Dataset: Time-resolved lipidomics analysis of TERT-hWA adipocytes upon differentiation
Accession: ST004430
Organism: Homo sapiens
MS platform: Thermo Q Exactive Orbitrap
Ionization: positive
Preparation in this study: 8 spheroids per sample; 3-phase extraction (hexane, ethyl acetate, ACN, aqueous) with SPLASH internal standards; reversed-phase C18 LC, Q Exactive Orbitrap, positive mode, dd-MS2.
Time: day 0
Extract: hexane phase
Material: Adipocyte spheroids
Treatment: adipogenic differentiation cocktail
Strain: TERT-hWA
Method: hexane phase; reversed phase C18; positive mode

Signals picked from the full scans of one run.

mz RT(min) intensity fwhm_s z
781.5165 13.16 1.1e5 13 -
647.4103 13.16 1.0e5 13 -
938.7804 13.16 1.0e5 19 -
479.4088 13.16 7.9e4 11 -
536.8036 13.16 6.8e4 991 -
310.2229 13.16 6.7e4 263 -
376.2333 13.16 6.5e4 145 -
460.3056 13.16 5.6e4 19 -
477.3325 13.20 1.1e5 40 -
944.7385 13.20 1.0e5 32 -
378.9008 13.20 9.4e4 1018 -
288.2169 13.20 8.8e4 27 -
456.2305 13.20 6.6e4 281 -
1032.7734 13.20 6.4e4 75 -
360.8510 13.20 4.3e4 21 -
631.8096 13.25 5.9e4 21 -
538.1645 13.25 5.6e4 80 -
378.3582 13.25 5.5e4 158 -
286.2380 13.25 5.0e4 306 -
702.5366 13.25 4.9e4 110 -
279.1802 13.25 4.9e4 13 -
330.1702 13.25 4.2e4 105 -
260.1938 13.25 3.9e4 35 -
752.7915 13.29 8.1e4 921 -
562.8181 13.29 6.7e4 134 -
744.1715 13.29 6.1e4 22 -
710.5183 13.29 4.9e4 72 -
594.5097 13.34 1.8e5 14 -
468.8907 13.34 5.3e4 635 -
327.3816 13.34 4.4e4 30 -
600.4680 13.38 1.8e5 64 1
622.5417 13.38 8.9e4 11 -
296.2434 13.38 3.9e4 19 -
717.4492 13.43 1.3e5 11 -
739.4327 13.43 1.2e5 14 -
718.4540 13.43 9.8e4 11 -
481.2850 13.43 9.6e4 577 -
755.4082 13.43 9.4e4 11 -
738.5466 13.47 2.0e5 13 1
743.5014 13.47 1.5e5 13 1
766.5789 13.47 1.1e5 16 -
759.4755 13.47 1.1e5 13 -
624.6418 13.47 6.0e4 19 -
639.6589 13.47 4.9e4 24 -
606.7873 13.47 4.5e4 62 -
322.2955 13.47 4.5e4 27 -
339.2885 13.47 4.0e4 16 -
652.6724 13.52 1.5e5 16 1
596.6094 13.52 9.5e4 16 -
659.4997 13.52 8.6e4 11 -
276.1193 13.52 5.3e4 72 -
253.2163 13.52 4.4e4 54 -
286.2015 13.52 4.2e4 32 -
667.5280 13.56 1.4e5 13 -
662.5728 13.56 1.1e5 16 -
767.6185 13.56 4.9e4 27 -
322.2226 13.56 4.9e4 24 -
318.2279 13.56 4.7e4 110 -
612.5573 13.61 2.0e5 13 1
633.4860 13.61 6.8e4 11 -
276.1809 13.61 4.5e4 27 -
888.7658 13.65 4.1e4 32 -
776.8077 13.65 3.4e4 19 -
583.4496 13.70 1.0e5 19 -
783.5332 13.70 6.2e4 16 -
778.5774 13.70 5.4e4 13 -
591.4967 13.74 2.0e5 13 1
586.5413 13.74 7.2e4 11 -
258.2068 13.74 3.8e4 13 -
582.8631 13.79 4.2e4 11 -
726.2875 13.83 1.8e5 13 1
364.2336 13.83 4.9e4 107 -
352.9838 13.83 4.2e4 24 -
296.2437 13.83 3.8e4 24 -
744.1705 13.83 3.4e4 16 -
366.2644 13.87 3.8e4 24 -
285.2427 13.87 3.7e4 21 -
300.2171 13.92 6.2e4 697 -
344.0351 13.92 3.6e4 24 -
488.9563 13.92 3.4e4 19 -
421.8890 13.96 4.1e4 35 -
602.5731 14.01 5.8e4 11 -
281.1364 14.01 4.4e4 45 -
672.7782 14.01 4.2e4 35 -
293.1363 14.01 3.7e4 32 -
252.1811 14.01 3.4e4 27 -
381.1890 14.05 4.1e4 43 -
804.5936 14.10 1.1e5 11 1
286.2744 14.10 4.3e4 29 -
797.6276 14.14 1.4e5 21 1
792.6720 14.14 1.1e5 27 1
427.8472 14.14 4.7e4 86 -
368.8719 14.14 4.0e4 13 -
674.7752 14.14 3.8e4 32 -
283.1155 14.19 4.5e4 27 -
367.1733 14.23 4.7e4 48 -
335.1747 14.27 4.9e4 144 -
271.1897 14.27 4.5e4 27 -
276.1809 14.27 4.3e4 29 -
783.5328 14.32 1.1e5 11 -
